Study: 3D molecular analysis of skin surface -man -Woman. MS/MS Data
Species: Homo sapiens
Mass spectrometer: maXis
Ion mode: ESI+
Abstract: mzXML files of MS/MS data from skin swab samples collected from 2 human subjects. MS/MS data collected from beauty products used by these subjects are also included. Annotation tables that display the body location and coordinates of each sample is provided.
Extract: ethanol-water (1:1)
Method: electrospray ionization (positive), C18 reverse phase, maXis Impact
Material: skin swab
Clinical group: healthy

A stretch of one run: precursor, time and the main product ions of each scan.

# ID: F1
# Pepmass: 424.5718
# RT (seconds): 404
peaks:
(135.0029, 100);(177.0604, 54);(185.0510, 59);(186.1514, 52);(186.7871, 86);(283.1519, 54);(288.9294, 56);(320.8621, 48);(324.3211, 46);(343.1355, 68)
(354.1761, 43);(354.2023, 86);(358.8983, 44);(363.9933, 78);(376.8319, 44);(377.1177, 56);(377.1718, 59);(385.8806, 70);(414.3387, 51);(421.3418, 70)
(422.2244, 54);(422.3961, 63)

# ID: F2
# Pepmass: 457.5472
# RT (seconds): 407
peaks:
(114.0773, 51);(166.0873, 100);(180.1041, 49);(195.1108, 82);(213.1248, 55);(239.1553, 40);(247.8698, 40);(255.1075, 71);(283.1846, 46);(289.0875, 54)
(313.8542, 88);(378.2573, 57);(395.2925, 51);(425.1801, 80);(432.6876, 60);(437.3767, 65);(440.2692, 51);(448.4768, 78);(455.2265, 69);(455.2978, 52)
(455.3042, 42);(455.3232, 65)

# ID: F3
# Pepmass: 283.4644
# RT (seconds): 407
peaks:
(105.0700, 58);(135.0464, 30);(145.1543, 81);(188.1241, 96);(197.0694, 70);(226.1800, 73);(240.0083, 100);(251.1255, 52)

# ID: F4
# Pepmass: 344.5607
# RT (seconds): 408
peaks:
(105.8811, 16);(105.9875, 42);(106.0903, 100);(159.2014, 30);(275.9294, 71);(283.2658, 59);(284.2669, 55);(298.1418, 49);(301.1552, 31);(303.8752, 45)
(304.7498, 59);(311.0371, 76);(326.3008, 27);(326.8977, 58);(330.2552, 48);(342.2662, 70)

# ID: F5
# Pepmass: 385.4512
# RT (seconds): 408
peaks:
(107.0491, 69);(130.9942, 40);(210.2358, 56);(228.9350, 100);(239.0936, 65);(249.1524, 81);(259.0917, 63);(273.0025, 81);(315.0005, 67);(317.2149, 79)
(325.1805, 83);(327.2287, 77);(337.1935, 38);(338.2392, 79);(342.1216, 63);(342.2099, 54);(345.9225, 42);(383.1779, 58);(383.2223, 69);(383.2690, 42)
(383.2994, 73);(383.9354, 37)

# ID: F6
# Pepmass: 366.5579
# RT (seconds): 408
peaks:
(91.9098, 100);(98.9994, 56);(133.0997, 61);(144.1182, 53);(182.2087, 8);(219.0881, 39);(243.0973, 56);(271.1090, 64);(309.1662, 58);(323.3426, 55)
(324.2126, 66);(341.2242, 47);(364.2008, 39);(364.3603, 63)

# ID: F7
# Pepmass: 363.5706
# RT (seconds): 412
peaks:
(117.0889, 28);(133.0792, 43);(152.0981, 36);(178.1072, 39);(195.1234, 61);(213.2149, 40);(218.8705, 44);(229.0466, 28);(257.2506, 48);(260.9757, 28)
(262.8072, 6);(275.2097, 32);(280.0829, 37);(281.2401, 86);(282.2527, 100);(297.2376, 28);(299.0187, 10);(301.2764, 28);(305.2434, 7);(325.1772, 50)
(361.1700, 18)

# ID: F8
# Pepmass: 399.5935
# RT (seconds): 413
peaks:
(132.9805, 69);(135.0002, 59);(230.1349, 19);(263.9050, 36);(275.0315, 56);(281.2430, 100);(361.1776, 44);(365.3449, 39);(382.7788, 73);(383.3356, 63)
(397.2253, 76);(397.2849, 37)

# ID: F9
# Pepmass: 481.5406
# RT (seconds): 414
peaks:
(125.0963, 56);(133.0907, 58);(199.7627, 100);(200.8665, 78);(203.1428, 80);(237.1444, 66);(311.1848, 73);(339.1917, 85);(358.1855, 63);(385.3093, 76)
(394.6681, 64);(398.8132, 71);(399.3061, 53);(416.2109, 63);(419.4930, 68);(457.2241, 76);(463.2337, 61);(465.3901, 76);(475.7654, 56);(478.3206, 61)
(479.2827, 66);(479.3240, 73)

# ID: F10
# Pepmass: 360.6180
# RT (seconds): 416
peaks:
(91.0549, 93);(152.1892, 87);(158.9584, 87);(207.1296, 93);(209.0813, 63);(213.0266, 67);(226.9501, 89);(252.1234, 81);(268.2925, 65);(268.3146, 100)
(270.3013, 69);(277.0749, 67);(278.2186, 50);(281.2360, 76);(294.9563, 50);(295.2332, 57);(310.7082, 76);(315.1886, 69);(321.1970, 93);(321.2541, 67)
(342.2845, 78);(355.1013, 96)

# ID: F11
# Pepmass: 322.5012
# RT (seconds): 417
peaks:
(145.0876, 61);(163.1090, 73);(171.0315, 45);(223.0823, 100);(240.9901, 58);(247.2381, 73);(263.1239, 58);(280.2400, 58);(290.0124, 39);(290.0361, 23)
(303.1932, 52);(320.1353, 50)

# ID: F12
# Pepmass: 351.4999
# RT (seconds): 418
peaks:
(113.0809, 44);(135.0027, 100);(145.0707, 51);(147.9218, 39);(148.9981, 36);(168.9898, 28);(205.1157, 11);(220.1175, 48);(245.0622, 31);(248.7449, 57)
(286.1356, 60);(295.2809, 43);(297.2636, 46);(309.2508, 30);(313.2839, 31);(313.3403, 16);(331.3029, 53);(349.1537, 53)

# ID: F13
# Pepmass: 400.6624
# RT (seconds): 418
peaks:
(156.1464, 12);(204.0116, 13);(211.0766, 20);(238.9773, 16);(259.0410, 11);(259.1019, 18);(261.8601, 13);(283.2587, 24);(290.8056, 12);(295.1919, 15)
(311.2916, 100);(312.2909, 13);(312.3304, 15);(315.0083, 20);(318.1873, 11);(330.3247, 13);(331.9901, 14);(335.7017, 13);(339.2646, 16);(353.8387, 16)
(389.4448, 13);(398.2218, 13)

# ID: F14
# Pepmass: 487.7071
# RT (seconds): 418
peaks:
(193.1070, 41);(244.7727, 31);(255.0062, 32);(267.1408, 52);(306.1448, 26);(306.9982, 27);(316.3657, 45);(327.2870, 36);(344.0349, 37);(349.0088, 37)
(351.2462, 72);(383.8387, 31);(389.2524, 37);(409.3115, 27);(415.2053, 30);(426.2152, 28);(439.1809, 24);(445.3608, 31);(455.3249, 33);(461.1169, 36)
(485.2909, 100);(485.3301, 30)

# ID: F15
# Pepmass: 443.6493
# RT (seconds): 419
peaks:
(87.9332, 93);(133.0885, 100);(175.0300, 66);(191.0994, 71);(217.2077, 80);(232.1313, 84);(241.1720, 71);(242.8185, 45);(251.2771, 87);(269.2323, 100)
(293.2124, 50);(300.2311, 66);(307.9958, 55);(308.9882, 55);(330.9431, 86);(377.3024, 82);(385.1766, 59);(409.3152, 100);(426.2970, 75);(441.0798, 39)
(441.2691, 79);(441.7611, 64)

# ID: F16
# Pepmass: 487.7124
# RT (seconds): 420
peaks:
(91.0517, 61);(105.0741, 72);(177.1130, 91);(202.8990, 61);(215.0813, 64);(239.2324, 81);(258.1322, 68);(264.9209, 70);(277.9428, 84);(293.2840, 51)
(294.9456, 54);(304.0039, 58);(309.9962, 61);(313.1358, 64);(317.0843, 70);(341.2027, 61);(342.2104, 51);(354.8534, 51);(403.2557, 68);(418.9553, 55)
(425.2132, 100);(485.2774, 70)

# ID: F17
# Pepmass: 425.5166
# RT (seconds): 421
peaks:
(117.0395, 85);(127.0354, 71);(136.0079, 96);(150.9424, 48);(189.8859, 73);(272.7304, 87);(288.9183, 90);(299.2187, 54);(301.8884, 77);(312.9813, 54)
(316.2172, 56);(324.3316, 77);(339.1554, 100);(342.2071, 62);(359.0449, 60);(365.1934, 60);(369.1964, 50);(385.1926, 56);(403.7477, 75);(405.2723, 60)
(423.2221, 65);(424.0002, 75)

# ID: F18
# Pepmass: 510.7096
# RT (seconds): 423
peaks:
(135.0005, 56);(142.9768, 54);(144.9390, 100);(175.0356, 72);(246.8628, 89);(280.2067, 74);(281.1166, 80);(327.0102, 56);(327.1937, 62);(342.2330, 64)
(357.0573, 66);(378.3240, 84);(380.1760, 72);(381.3057, 66);(415.1407, 67);(423.9062, 82);(450.0930, 75);(472.2620, 74);(477.9560, 80);(491.7952, 75)
(507.3275, 89);(508.2916, 59)

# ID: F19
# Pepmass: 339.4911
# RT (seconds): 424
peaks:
(134.9958, 31);(171.0184, 67);(174.9697, 71);(262.8625, 60);(279.2715, 54);(280.7964, 65);(299.1602, 56);(335.3519, 60);(337.1542, 100);(337.6768, 67)

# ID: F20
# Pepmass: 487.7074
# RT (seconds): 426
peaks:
(179.1846, 45);(187.1489, 45);(226.9412, 63);(270.9789, 42);(282.2654, 49);(326.1546, 47);(335.6984, 36);(350.8925, 44);(357.4410, 56);(372.9642, 49)
(376.9593, 40);(427.2010, 100);(428.2224, 55);(429.2078, 42);(445.1808, 56);(453.2983, 42);(465.2538, 42);(469.4646, 52);(485.1468, 37);(485.2345, 48)
(485.3441, 45);(485.7913, 63)

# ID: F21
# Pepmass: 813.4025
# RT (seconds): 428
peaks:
(102.0857, 51);(270.9788, 72);(314.9873, 51);(558.8722, 50);(764.4321, 62);(767.6137, 82);(768.6240, 62);(769.4709, 85);(769.8099, 62);(775.2912, 53)
(775.5454, 64);(782.1362, 68);(782.7316, 58);(789.6546, 52);(789.9648, 100);(790.2753, 60);(790.8068, 58);(800.2061, 61);(810.4457, 63);(810.7311, 54)
(811.6548, 75);(811.8193, 70)

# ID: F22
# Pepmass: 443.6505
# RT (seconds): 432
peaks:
(169.1374, 42);(214.0209, 30);(218.7797, 44);(228.8605, 31);(265.3134, 47);(268.0719, 50);(308.9888, 32);(311.2416, 40);(311.2892, 100);(318.7912, 30)
(329.2845, 29);(385.6577, 46);(403.2605, 42);(409.3643, 31);(415.3315, 59);(420.0359, 36);(433.7654, 42);(438.9313, 30);(440.8550, 40);(441.2810, 55)
(441.4526, 33);(441.8414, 52)

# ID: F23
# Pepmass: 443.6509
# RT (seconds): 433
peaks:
(107.0843, 56);(151.0400, 47);(154.0427, 64);(259.1401, 60);(293.1716, 60);(296.2352, 60);(311.2925, 100);(312.2985, 57);(331.1060, 67);(337.0589, 61)
(347.3231, 47);(374.1248, 75);(384.2128, 46);(392.7141, 51);(394.6879, 50);(397.2653, 56);(401.3084, 72);(421.7577, 51);(423.3117, 76);(434.7431, 64)
(437.2481, 57);(441.7552, 68)

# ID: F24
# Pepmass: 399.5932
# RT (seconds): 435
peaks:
(115.0895, 100);(185.9964, 65);(203.0351, 65);(236.2079, 57);(240.0918, 75);(275.2000, 55);(281.7871, 72);(289.9409, 77);(296.2935, 75);(310.3035, 58)
(311.2832, 62);(315.2200, 57);(317.8571, 71);(345.9452, 62);(355.0971, 74);(362.2599, 58);(371.3635, 82);(381.3362, 62);(391.7448, 65);(396.7618, 80)
(396.9085, 60);(397.3248, 62)

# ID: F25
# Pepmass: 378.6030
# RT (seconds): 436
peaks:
(172.8865, 66);(177.1080, 94);(200.1203, 69);(216.9824, 100);(221.1738, 69);(227.0521, 86);(227.9103, 63);(259.2463, 63);(283.2021, 48);(313.2068, 57)
(317.1734, 45);(317.9002, 66);(321.2149, 46);(325.1708, 71);(342.9474, 51);(361.2048, 60);(361.7230, 62);(364.8021, 86);(366.1981, 65);(372.1692, 58)
(376.2565, 55);(376.3183, 82)

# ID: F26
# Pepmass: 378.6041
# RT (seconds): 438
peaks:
(86.8991, 24);(123.1151, 73);(133.0840, 49);(155.1660, 27);(167.9363, 64);(179.0167, 93);(207.1353, 40);(208.8540, 89);(233.9752, 49);(265.2485, 58)
(291.8041, 71);(306.0266, 60);(323.1253, 31);(339.7127, 29);(362.1544, 47);(363.3101, 49);(375.1650, 31);(376.1367, 100);(376.3297, 16)

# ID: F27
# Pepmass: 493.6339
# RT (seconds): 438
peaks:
(134.9982, 7);(177.0576, 8);(188.0372, 14);(198.9932, 9);(199.1223, 12);(206.1857, 8);(237.2061, 12);(249.1751, 10);(288.9224, 8);(293.2094, 11)
(301.2769, 9);(350.9333, 10);(359.0224, 7);(381.8886, 7);(382.8379, 7);(387.1985, 7);(391.2650, 9);(413.3209, 100);(414.3271, 20);(415.3150, 9)
(469.2574, 10);(491.2923, 9)

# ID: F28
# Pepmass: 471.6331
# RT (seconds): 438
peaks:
(161.0775, 16);(188.0999, 17);(195.1221, 15);(201.1122, 16);(267.1891, 14);(281.1432, 22);(300.1246, 25);(303.1585, 21);(311.2590, 14);(331.1317, 20)
(333.2785, 17);(342.1446, 16);(347.2605, 17);(372.3456, 16);(391.1706, 20);(391.3419, 100);(392.3669, 22);(393.3694, 16);(443.2558, 15);(467.3071, 15)
(469.2852, 16);(469.3824, 21)

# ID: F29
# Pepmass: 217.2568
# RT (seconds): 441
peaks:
(159.0813, 88);(173.1115, 94);(174.9855, 63);(193.0187, 100)

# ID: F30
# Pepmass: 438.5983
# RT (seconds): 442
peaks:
(112.0846, 58);(185.0373, 95);(264.1868, 57);(264.9958, 60);(267.0174, 58);(273.1019, 57);(293.1720, 63);(308.1395, 68);(310.1439, 53);(311.1819, 53)
(353.2592, 100);(354.1572, 63);(356.1481, 65);(375.2306, 50);(384.3264, 78);(397.1509, 52);(424.3282, 67);(427.7901, 87);(429.3635, 68);(435.8064, 83)
(436.2966, 55);(436.3340, 60)

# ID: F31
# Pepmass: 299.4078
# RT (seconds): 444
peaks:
(112.0089, 72);(175.2253, 19);(181.1528, 72);(225.2122, 64);(228.8395, 40);(239.0115, 75);(239.0453, 9);(253.2463, 70);(257.2432, 47);(258.7821, 100)
(270.0431, 47);(281.0501, 83)

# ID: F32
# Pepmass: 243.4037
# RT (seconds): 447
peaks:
(103.0772, 85);(130.0038, 75);(142.8914, 45);(183.0941, 100);(199.1170, 55);(223.2044, 22);(226.9534, 49);(238.9869, 64);(241.1676, 93)

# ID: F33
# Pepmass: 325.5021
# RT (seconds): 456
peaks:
(98.9878, 98);(129.0367, 71);(150.0272, 55);(165.1198, 84);(174.0262, 64);(221.0099, 51);(230.0809, 36);(246.1474, 100);(262.9915, 51);(267.7167, 80)
(272.9868, 75);(277.9100, 82);(283.2621, 69);(286.1458, 73);(287.2002, 75);(321.1969, 35)

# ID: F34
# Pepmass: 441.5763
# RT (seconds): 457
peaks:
(123.1151, 64);(132.0646, 77);(155.0916, 70);(187.1025, 64);(297.3015, 63);(299.0570, 100);(303.9626, 50);(306.8903, 52);(312.2636, 81);(327.2727, 53)
(329.1687, 61);(329.9525, 63);(333.1549, 73);(337.8523, 50);(374.1636, 70);(408.9816, 47);(417.2268, 66);(425.3491, 63);(436.8909, 48);(439.3006, 80)
(439.3270, 94);(439.7817, 53)

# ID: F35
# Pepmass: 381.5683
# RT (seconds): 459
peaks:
(134.9966, 80);(151.9684, 93);(184.8885, 53);(193.0768, 38);(194.0400, 53);(260.1086, 13);(281.2567, 53);(296.1534, 84);(300.1385, 58);(313.2214, 71)
(323.1182, 73);(337.8451, 100);(338.3390, 78);(364.4449, 78);(379.2726, 76);(379.9626, 100)

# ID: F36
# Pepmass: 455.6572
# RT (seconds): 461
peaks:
(163.1064, 78);(164.9231, 100);(181.0884, 62);(199.0045, 44);(296.9004, 67);(346.1937, 73);(379.2300, 58);(379.2727, 65);(379.3269, 98);(379.8618, 69)
(411.8153, 11);(413.2660, 85);(423.1609, 60);(437.3487, 58);(449.2450, 80);(452.8366, 58);(453.2093, 58);(453.3152, 47);(453.3618, 58)

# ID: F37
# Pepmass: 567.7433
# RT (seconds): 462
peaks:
(135.0006, 45);(184.8887, 41);(303.1865, 40);(311.2832, 45);(327.2299, 45);(373.3333, 37);(430.9151, 41);(432.9124, 37);(456.8382, 36);(461.5322, 36)
(465.7991, 46);(469.8183, 52);(498.8982, 37);(534.8159, 50);(535.3267, 36);(543.2690, 46);(543.9973, 37);(544.3593, 44);(545.4879, 100);(549.3189, 39)
(553.7297, 49);(564.4082, 42)

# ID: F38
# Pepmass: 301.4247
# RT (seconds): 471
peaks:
(169.2045, 48);(219.2093, 62);(229.0287, 43);(234.1546, 8);(256.9415, 37);(258.2528, 100);(258.7753, 23)

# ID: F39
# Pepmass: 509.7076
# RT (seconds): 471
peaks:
(95.0394, 44);(178.1127, 51);(201.1600, 48);(239.2510, 51);(245.1307, 61);(251.1322, 43);(283.1415, 46);(311.1710, 44);(371.7927, 44);(386.1458, 60)
(427.3372, 49);(435.3243, 48);(447.2564, 45);(447.7993, 48);(449.7939, 52);(451.2710, 44);(467.7842, 45);(475.7918, 67);(493.4024, 44);(507.2957, 49)
(507.3395, 100);(507.4167, 67)

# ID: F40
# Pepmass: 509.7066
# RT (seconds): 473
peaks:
(123.0821, 47);(133.0842, 76);(172.8656, 41);(255.9383, 53);(257.2577, 76);(339.2859, 47);(425.1731, 65);(427.3337, 44);(438.2314, 58);(443.9392, 61)
(450.1355, 62);(451.1449, 36);(451.3647, 65);(456.3450, 29);(461.1902, 41);(465.3783, 44);(467.7976, 45);(481.8658, 45);(495.3670, 91);(507.1084, 42)
(507.3124, 100);(507.3649, 47)

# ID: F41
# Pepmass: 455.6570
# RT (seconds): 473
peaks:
(115.0081, 54);(184.8832, 74);(191.0723, 44);(247.1600, 69);(252.9582, 41);(313.2914, 80);(318.6563, 63);(325.2714, 74);(328.0078, 65);(351.1535, 63)
(365.9698, 61);(368.9752, 67);(381.8734, 59);(385.1150, 91);(385.2594, 69);(389.2490, 57);(396.4021, 78);(413.2541, 81);(414.1849, 59);(415.2343, 89)
(453.2646, 78);(453.2961, 100)

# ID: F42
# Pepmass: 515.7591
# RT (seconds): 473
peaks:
(155.1020, 100);(177.1031, 67);(199.1172, 92);(204.0975, 76);(258.3059, 64);(265.8133, 83);(270.9893, 83);(288.9502, 68);(293.0228, 57);(358.2585, 65)
(397.9254, 57);(406.2553, 60);(413.9387, 64);(427.1946, 59);(451.2979, 70);(456.2310, 81);(457.7835, 60);(463.2613, 78);(495.3679, 68);(498.3614, 70)
(513.3317, 76);(513.3696, 57)

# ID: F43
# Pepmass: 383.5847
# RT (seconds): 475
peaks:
(106.9468, 18);(147.1152, 17);(158.1372, 13);(159.8355, 24);(172.9812, 16);(177.0582, 18);(189.0048, 17);(214.2427, 13);(228.0942, 19);(239.7908, 22)
(251.9062, 20);(293.1729, 26);(302.7058, 16);(312.0749, 12);(331.9261, 17);(337.8425, 16);(338.3405, 37);(339.6991, 14);(343.2321, 21);(347.8143, 13)
(367.3307, 14);(381.2960, 100)

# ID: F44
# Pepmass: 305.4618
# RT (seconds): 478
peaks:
(135.0260, 80);(177.0154, 80);(213.9278, 71);(222.2630, 71);(245.7233, 100);(261.1784, 80);(279.0989, 41);(303.1082, 79);(303.1414, 79)

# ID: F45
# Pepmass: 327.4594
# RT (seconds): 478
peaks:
(111.1137, 83);(191.0063, 31);(230.9813, 12);(267.2582, 100);(284.2947, 46);(285.2747, 98);(307.2043, 35);(325.7415, 27)

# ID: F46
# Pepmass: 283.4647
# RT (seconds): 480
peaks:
(95.0841, 90);(121.0992, 83);(122.0535, 73);(128.1120, 52);(137.1404, 100);(139.1093, 92);(149.1319, 79);(160.0692, 75);(163.1447, 52);(167.1433, 73)
(175.1437, 69);(196.1689, 71);(240.2342, 85);(247.2492, 85);(248.2435, 40);(248.2685, 33);(265.2520, 88);(265.7480, 21);(266.2639, 69)

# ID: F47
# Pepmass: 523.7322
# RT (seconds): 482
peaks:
(140.8251, 37);(162.9010, 44);(164.9285, 31);(170.2184, 30);(211.0974, 43);(223.0887, 38);(235.1152, 34);(245.1359, 39);(252.8763, 29);(313.2636, 32)
(368.3911, 36);(378.0770, 40);(441.0436, 38);(445.8407, 49);(453.1973, 33);(454.2441, 47);(476.2185, 31);(478.2352, 38);(479.3932, 30);(489.2887, 37)
(499.3253, 56);(521.3470, 100)

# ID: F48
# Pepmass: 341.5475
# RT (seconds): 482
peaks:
(124.1196, 36);(135.0054, 61);(135.0215, 30);(157.1116, 8);(219.1775, 62);(237.1269, 58);(240.2282, 55);(241.0615, 64);(295.8767, 73);(296.2978, 89)
(301.0772, 78);(339.2869, 100)

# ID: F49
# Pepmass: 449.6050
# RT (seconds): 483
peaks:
(153.0005, 9);(154.9879, 13);(213.1170, 19);(243.9335, 11);(293.9326, 12);(295.1995, 12);(308.0422, 9);(312.8904, 13);(315.0056, 9);(325.2466, 13)
(345.1992, 17);(368.2002, 10);(379.7151, 11);(381.0849, 13);(381.2956, 100);(382.3045, 12);(383.3253, 16);(403.2754, 20);(405.2812, 16);(447.1086, 14)
(447.3018, 11);(447.3502, 22)

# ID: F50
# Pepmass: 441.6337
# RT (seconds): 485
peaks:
(171.0990, 62);(179.1657, 74);(266.9944, 38);(273.0886, 72);(273.1806, 72);(310.3153, 100);(315.0966, 47);(318.0879, 64);(341.2213, 70);(352.2536, 26)
(365.0868, 77);(371.2213, 68);(373.2212, 77);(381.3014, 75);(385.2237, 45);(401.2927, 58);(407.2451, 70);(425.3161, 43);(439.2977, 62);(439.3479, 74)

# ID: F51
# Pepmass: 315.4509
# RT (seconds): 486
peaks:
(128.9802, 88);(135.0018, 100);(150.0490, 71);(190.8988, 100);(195.1889, 96);(197.9700, 98);(231.8890, 42);(245.0589, 94);(254.9776, 81);(255.7342, 92)
(257.9694, 81);(278.2118, 63);(312.3584, 65);(313.2019, 83);(313.3719, 60)

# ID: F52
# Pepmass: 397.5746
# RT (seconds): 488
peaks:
(149.1900, 90);(227.1869, 100);(242.1991, 71);(259.0411, 71);(270.9688, 67);(315.2238, 65);(321.3145, 80);(329.2300, 96);(354.2131, 53);(363.2569, 76)
(379.1601, 82);(395.2386, 73);(395.2814, 65);(395.9621, 53)

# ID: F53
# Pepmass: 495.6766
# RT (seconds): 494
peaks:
(131.0016, 51);(179.1022, 39);(226.9450, 100);(228.1149, 62);(229.8521, 44);(243.1108, 43);(270.7042, 57);(286.9985, 48);(311.8987, 44);(362.9223, 41)
(397.3101, 56);(419.3110, 57);(453.3209, 98);(454.3272, 45);(455.3090, 41);(456.1117, 46);(484.8232, 50);(485.8357, 45);(492.4095, 39);(492.7936, 65)
(493.2435, 45);(493.3513, 79)

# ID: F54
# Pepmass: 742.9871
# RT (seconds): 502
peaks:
(246.2384, 11);(287.3087, 12);(353.3044, 14);(362.8824, 12);(387.2400, 13);(387.3010, 11);(686.9518, 11);(700.4644, 11);(706.4431, 11);(707.4058, 11)
(708.4619, 90);(708.9689, 100);(709.4683, 71);(709.9652, 36);(716.1960, 15);(719.7625, 11);(729.2466, 13);(737.3496, 11);(739.5153, 12);(739.9559, 11)
(740.9632, 13);(741.4542, 14)

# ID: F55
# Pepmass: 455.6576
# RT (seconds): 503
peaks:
(101.0593, 52);(111.0446, 20);(135.0054, 58);(141.1653, 55);(153.0965, 45);(187.0920, 28);(190.1085, 45);(201.1690, 50);(255.2738, 100);(261.2430, 41)
(295.2337, 53);(313.3094, 45);(317.6737, 48);(320.8661, 39);(331.3170, 20);(343.4013, 6);(351.7282, 7);(371.1111, 51);(387.2423, 34);(409.3045, 48)
(453.3498, 30);(453.3922, 23)

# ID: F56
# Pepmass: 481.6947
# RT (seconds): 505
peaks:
(183.0943, 68);(220.2215, 74);(232.1989, 89);(295.2202, 62);(343.8035, 77);(365.1563, 53);(389.1201, 58);(401.1505, 47);(461.9005, 83);(479.3195, 62)
(479.3584, 68);(479.9818, 100)

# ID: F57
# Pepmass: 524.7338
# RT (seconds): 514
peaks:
(185.1323, 58);(227.1183, 50);(252.9204, 43);(276.1553, 57);(279.8541, 45);(344.8294, 41);(360.2567, 44);(368.6544, 42);(423.1655, 40);(442.1387, 51)
(476.8828, 44);(481.2679, 47);(485.3532, 41);(488.3374, 100);(488.8296, 54);(489.3412, 44);(494.3847, 53);(513.3734, 53);(517.9229, 51);(521.3724, 89)
(521.8514, 40);(522.3944, 98)

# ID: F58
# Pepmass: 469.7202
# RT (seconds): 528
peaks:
(173.0754, 46);(216.9156, 57);(226.9589, 57);(243.1204, 74);(243.2786, 51);(265.9619, 100);(267.0865, 43);(268.9691, 64);(294.3049, 58);(311.0810, 51)
(330.6804, 45);(336.9288, 42);(365.2706, 59);(393.0431, 57);(403.0777, 62);(415.1946, 52);(428.2935, 51);(429.3235, 52);(436.8175, 67);(467.2354, 68)
(467.2999, 55);(467.7946, 61)

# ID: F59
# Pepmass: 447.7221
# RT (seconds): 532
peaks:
(75.9024, 25);(127.1479, 34);(139.1515, 28);(141.1630, 30);(175.1307, 28);(176.1379, 22);(180.1235, 35);(197.2295, 26);(213.2129, 23);(233.1784, 27)
(238.2557, 22);(242.9899, 24);(244.9290, 35);(251.1833, 27);(255.2693, 85);(256.2697, 47);(313.2214, 24);(313.3079, 100);(371.3336, 30);(382.2978, 71)
(391.1399, 25);(403.2851, 28)

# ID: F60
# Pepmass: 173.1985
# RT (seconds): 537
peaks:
(158.0894, 100)
